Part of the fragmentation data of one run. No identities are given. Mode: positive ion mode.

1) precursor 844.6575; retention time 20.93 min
95.0854(10) 95.9603(4)
97.1016(5) 139.1119(4)
146.9818(8) 184.0751(30)
198.1341(4) 249.0011(4)
269.1686(5) 280.0553(5)
321.3140(9) 339.2880(7)
395.3530(7) 504.3464(7)
527.1469(4) 659.6008(100)
661.5507(8) 729.4991(5)
785.5377(7)

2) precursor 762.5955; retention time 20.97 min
184.0745(100) 185.0781(24)
186.0789(9)

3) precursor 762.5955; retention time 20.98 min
184.0326(100) 185.0416(22)
186.0101(8) 480.2716(5)
506.3677(9) 718.5594(5)
719.5042(9)

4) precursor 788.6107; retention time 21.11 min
184.0002(100) 185.0068(22)
186.0107(7) 506.2522(8)
745.4774(4)

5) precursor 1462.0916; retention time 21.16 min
308.1820(8) 577.5768(54)
603.5872(100) 744.6472(17)
763.4971(7) 1206.1058(5)
1400.3744(12) 1418.1700(12)

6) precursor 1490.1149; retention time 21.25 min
603.5851(91) 604.4812(100)
605.5859(66) 732.6475(7)
744.2946(56) 744.9213(9)
745.7037(32) 746.7406(43)
769.6340(7) 786.9333(23)
789.6693(16) 863.8556(11)
911.3098(4) 1228.5564(12)
1450.2148(26)

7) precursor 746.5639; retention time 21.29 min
176.9929(5) 184.0743(100)
185.0776(9) 265.2534(4)
266.2575(4) 603.5447(5)
604.5417(10) 605.5445(63)

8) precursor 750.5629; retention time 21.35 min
184.0744(100) 185.0782(25)
186.0790(9)

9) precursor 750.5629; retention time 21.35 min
184.0550(100) 185.1480(21)
186.1186(6) 359.2799(6)
364.3621(9) 386.3521(5)
387.3577(8) 390.4059(6)
392.4386(15) 609.0161(7)
625.6790(33) 626.6630(46)
651.7249(5) 663.4608(33)
706.6093(47) 707.5758(20)
732.7414(7)

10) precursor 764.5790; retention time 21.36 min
361.2415(6) 378.2469(100)
387.2585(61) 404.2815(24)
663.4274(5) 746.5372(19)

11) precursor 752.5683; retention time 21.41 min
363.2536(36) 364.2599(46)
389.2894(25) 390.2939(100)
611.5270(40) 734.5726(21)

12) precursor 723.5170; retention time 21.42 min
118.8371(6) 120.9666(27)
133.0869(7) 146.9825(82)
184.0745(69) 185.0782(37)
186.0787(46) 291.2344(7)
323.9929(6) 415.0016(6)
444.9488(6) 476.9797(6)
552.3345(17) 577.5267(31)
599.5046(53) 603.5381(74)
606.5667(8) 608.3991(22)
625.5191(100) 664.4683(12)
668.4099(6) 680.4684(6)

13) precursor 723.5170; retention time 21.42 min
184.1172(7) 184.9689(9)
186.0562(8) 577.5479(9)
599.5580(87) 603.5080(10)
608.3409(7) 625.4911(100)
663.6028(10) 664.4338(60)
665.2630(5) 680.5497(6)
705.2936(5) 706.4696(22)

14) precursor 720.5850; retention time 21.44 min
184.0674(100) 185.0796(26)
186.1005(13) 480.5024(5)
579.5898(9)

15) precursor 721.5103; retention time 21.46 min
133.0870(5) 184.0744(100)
185.0782(51) 186.0787(48)
187.0818(12) 247.2072(5)

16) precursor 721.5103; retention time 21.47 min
184.0261(77) 185.1053(27)
186.0212(33) 187.0323(10)
291.3603(5) 335.3695(6)
386.3843(5) 482.3669(9)
576.7050(9) 598.6191(8)
607.5816(8) 663.4099(100)
679.6405(8) 704.0208(4)
705.5195(51)

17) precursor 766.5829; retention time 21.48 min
120.9668(19) 146.9826(50)
164.0092(62) 279.2697(8)
561.5269(18) 583.5093(13)
603.5378(33) 625.5201(57)
707.5027(100) 723.4974(28)

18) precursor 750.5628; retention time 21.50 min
183.9800(100) 185.0356(19)
186.0081(23) 266.1997(5)
364.3147(20) 387.3617(6)
390.3082(6) 392.2942(25)
462.3595(15) 483.4914(6)
484.2355(5) 494.4072(5)
603.5473(11) 607.4968(13)
625.5744(6) 626.5110(40)
652.6092(9) 663.4770(49)
706.5512(15) 707.4991(26)
721.5467(6) 732.6190(16)

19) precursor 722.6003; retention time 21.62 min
184.0746(100) 185.0781(26)
186.0789(11)

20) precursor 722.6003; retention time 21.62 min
184.0363(100) 185.0591(31)
186.0550(11)

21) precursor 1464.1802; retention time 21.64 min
720.6019(100) 734.6245(10)
742.6942(5) 743.7599(11)
744.6356(68) 758.6781(13)
903.6393(5) 927.6965(8)
1405.1482(4)

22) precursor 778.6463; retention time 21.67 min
385.2657(22) 386.2712(41)
387.2689(29) 389.3296(17)
390.2961(41) 392.2921(76)
393.2857(100) 394.2875(52)
637.6281(8) 735.5028(5)
760.5618(39)

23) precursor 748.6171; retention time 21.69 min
184.0743(100) 185.0779(25)
186.0787(10)

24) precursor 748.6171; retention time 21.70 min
184.0567(100) 185.0621(25)
186.0516(8) 607.5450(8)
625.5710(4) 705.5039(65)

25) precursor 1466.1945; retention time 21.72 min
720.5601(84) 734.6112(14)
746.5507(100) 760.6277(12)
903.5927(8) 929.5095(9)
1407.1277(5)

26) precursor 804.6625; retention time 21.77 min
184.2012(8) 386.3177(11)
387.3419(10) 418.3214(18)
419.3516(29) 420.4235(16)
464.4262(19) 523.3054(4)
605.6487(32) 619.5926(26)
663.6342(100) 664.6063(5)
677.4240(4) 680.5585(4)
745.5961(32) 746.5319(36)
760.7015(12) 761.5911(65)
762.6362(6) 768.6642(7)
775.5858(7) 786.5493(8)

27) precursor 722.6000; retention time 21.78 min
184.0744(100) 185.0781(26)
186.0788(11)

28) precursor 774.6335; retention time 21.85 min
184.0108(100) 185.0249(18)
186.1043(5) 633.6013(5)
731.4859(29)

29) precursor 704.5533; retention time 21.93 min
95.0858(4) 109.1019(4)
124.9381(5) 135.1177(4)
184.0749(9) 266.2850(11)
267.2886(16) 268.2932(6)
313.2731(4) 314.2801(9)
339.2912(61) 340.2944(100)
341.2975(68) 364.2620(8)
365.2661(14) 366.2705(9)
686.5443(5)

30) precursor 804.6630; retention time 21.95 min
390.2804(100) 415.3107(51)
523.2980(9) 663.5336(9)
703.3646(5) 746.5222(5)
786.5406(14)

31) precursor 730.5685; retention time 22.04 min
184.0744(18) 292.3011(5)
293.3052(9) 339.2910(62)
340.2944(100) 341.2974(59)
390.2775(8) 391.2816(17)
392.2865(8) 712.5575(7)

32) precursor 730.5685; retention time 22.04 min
339.2666(16) 340.2829(25)
341.3055(16) 390.3137(59)
391.2834(100) 392.2505(57)
712.5067(29)

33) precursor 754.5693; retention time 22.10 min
361.2114(15) 362.2445(29)
363.2285(17) 392.2545(64)
393.2663(100) 394.2484(54)
613.4812(6) 695.4103(10)
711.5432(8) 736.5317(30)

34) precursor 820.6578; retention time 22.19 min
104.1075(5) 146.9825(13)
184.0743(100) 615.5742(5)
637.5575(8) 761.5497(12)

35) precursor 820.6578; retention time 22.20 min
184.0668(16) 635.7775(8)
637.6675(6) 679.6080(13)
760.7327(14) 761.6195(100)
762.6660(93) 802.8799(4)

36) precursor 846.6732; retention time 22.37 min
661.6002(89) 705.5419(100)
786.6014(6) 787.6921(8)
788.6018(77)

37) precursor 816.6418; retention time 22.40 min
184.0145(100) 185.0207(18)
186.0282(5)

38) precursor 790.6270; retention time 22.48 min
167.9808(8) 184.0744(100)
185.0780(21) 186.0789(7)
441.2403(7) 506.2647(8)

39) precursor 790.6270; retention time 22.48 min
183.9595(100) 185.0035(22)
185.9981(6) 441.2136(15)
443.2364(9) 484.2657(6)
506.2215(53) 508.2462(13)
746.5021(8) 747.4608(24)

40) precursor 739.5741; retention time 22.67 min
164.1152(4) 265.3118(7)
400.3235(11) 483.4467(5)
558.5684(31) 559.6119(20)
560.7183(6) 561.7837(4)
576.6044(10) 577.6112(10)
615.5881(4) 695.5727(100)
696.5758(77)

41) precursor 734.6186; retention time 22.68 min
184.0525(21) 494.3425(6)
555.4363(8) 593.5654(100)
614.5991(5) 636.5596(22)

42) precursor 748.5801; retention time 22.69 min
184.0595(10) 605.6492(11)
606.6964(13) 607.6221(100)

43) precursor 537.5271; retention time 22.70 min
99.1174(12) 113.1190(9)
127.1139(17) 141.1862(12)
155.1150(18) 169.2030(12)
183.1712(5) 221.1413(5)
225.1262(30) 239.2407(16)
257.2904(7) 281.2630(100)
282.2640(7) 297.1959(26)
299.2945(12) 519.5582(6)
520.2635(6)

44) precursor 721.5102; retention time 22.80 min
184.0478(100) 185.0822(10)
481.4196(25) 578.6768(7)
579.6913(6) 580.6190(22)
597.6396(8) 601.5832(33)
623.6111(67)

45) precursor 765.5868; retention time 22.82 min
95.0862(1) 120.9668(3)
146.9828(2) 164.0094(3)
250.2545(2) 262.2546(15)
263.2581(5) 264.2705(1)
279.2711(1) 280.2653(2)
481.2718(1) 602.5608(1)
619.5717(1) 624.5455(1)
721.5187(2) 722.5230(2)
765.5897(100)

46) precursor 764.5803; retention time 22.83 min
120.9667(12) 164.0093(21)
184.0745(12) 250.2545(11)
262.2545(100) 264.2699(7)
279.2701(7) 280.2652(10)
481.2705(5) 586.5959(5)
601.5580(6) 623.5399(8)
639.5917(9) 640.5959(4)
721.5184(22)

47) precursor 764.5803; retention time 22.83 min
262.2157(47) 386.2448(5)
583.9316(6) 584.5781(59)
586.5950(11) 602.6538(21)
623.5317(8) 639.6346(28)
640.5935(12) 641.5723(5)
721.4702(100)

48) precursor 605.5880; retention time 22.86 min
299.2101(77) 341.2533(5)
346.3211(73) 569.5131(6)
570.5406(100) 588.4868(78)

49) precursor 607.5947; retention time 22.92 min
439.2033(11) 495.2686(100)
551.3315(73)

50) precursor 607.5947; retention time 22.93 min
299.3666(20) 300.2700(28)
301.2659(19) 346.3352(9)
347.3675(20) 495.3394(15)
551.2606(100) 571.6068(5)
572.6138(51) 589.6889(11)
590.5983(55)

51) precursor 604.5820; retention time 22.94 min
264.2527(92) 282.2875(11)
299.2651(52) 325.3614(5)
335.3936(5) 344.3723(4)
345.3315(56) 347.2759(12)
348.2804(5) 361.3191(5)
362.2888(7) 569.4681(76)
574.6823(15) 585.5796(6)
586.5994(100) 587.5161(90)

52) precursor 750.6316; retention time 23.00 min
184.0424(100) 185.0139(27)
186.0182(10)

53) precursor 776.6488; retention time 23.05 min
184.0357(100) 185.0341(22)
186.0757(7) 414.3042(5)
483.2820(5) 635.5489(8)
733.5086(66)

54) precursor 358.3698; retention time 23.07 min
246.1951(6) 265.2870(8)
270.3185(4) 284.3003(15)
298.2926(9) 299.2186(4)
339.4013(48) 340.3451(100)
341.3897(11)

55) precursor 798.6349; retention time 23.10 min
146.9827(41) 184.0744(100)
591.5751(6) 592.5777(32)
593.5811(17) 614.5599(15)
615.5632(8) 737.5504(7)
738.5532(99) 739.5562(71)
798.6409(23)

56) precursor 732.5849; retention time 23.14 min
184.0164(5) 340.2889(6)
364.2555(75) 365.2452(100)
366.2272(54) 367.3011(19)
368.3022(37) 369.3032(29)
392.2383(14) 393.2819(16)
394.2966(13) 713.7422(4)
714.5791(38)

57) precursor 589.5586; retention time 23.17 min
93.0703(32) 95.0859(88)
97.0652(40) 97.1015(52)
107.0861(31) 109.1017(49)
111.0809(7) 111.1173(21)
121.1017(52) 123.1174(21)
125.1333(8) 135.1175(55)
137.1329(10) 139.1121(5)
149.1333(19) 163.1495(10)
265.2539(5) 279.2695(100)
293.2837(8) 307.3010(95)
571.5465(22) 589.5645(65)

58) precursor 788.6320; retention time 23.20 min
184.0585(12) 392.3204(6)
729.1521(6) 730.5550(100)
731.1617(65)

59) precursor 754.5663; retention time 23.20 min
120.9668(34) 145.9986(8)
164.0093(70) 165.0136(6)
166.0136(5) 307.3010(6)
308.3049(8) 387.2484(4)
414.2766(10) 415.2797(12)
416.2839(4) 441.2415(5)
442.2436(7) 443.2447(4)
590.5626(5) 591.5667(25)
612.5471(5) 613.5478(16)
710.5215(25) 711.5250(100)
754.5676(36)

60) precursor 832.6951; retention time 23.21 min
164.0099(4) 167.9812(5)
184.0744(12) 387.2917(26)
446.3409(5) 691.5679(7)
774.5433(100)

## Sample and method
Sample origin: Homo sapiens
MS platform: LTQ Orbitrap Velos
Study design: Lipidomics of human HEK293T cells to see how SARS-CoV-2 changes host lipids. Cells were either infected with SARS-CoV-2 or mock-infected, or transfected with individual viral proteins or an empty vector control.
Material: cells
Treatment: viral protein orf10 plasmid
Strain: HEK293T
Time: 48 h
Dataset: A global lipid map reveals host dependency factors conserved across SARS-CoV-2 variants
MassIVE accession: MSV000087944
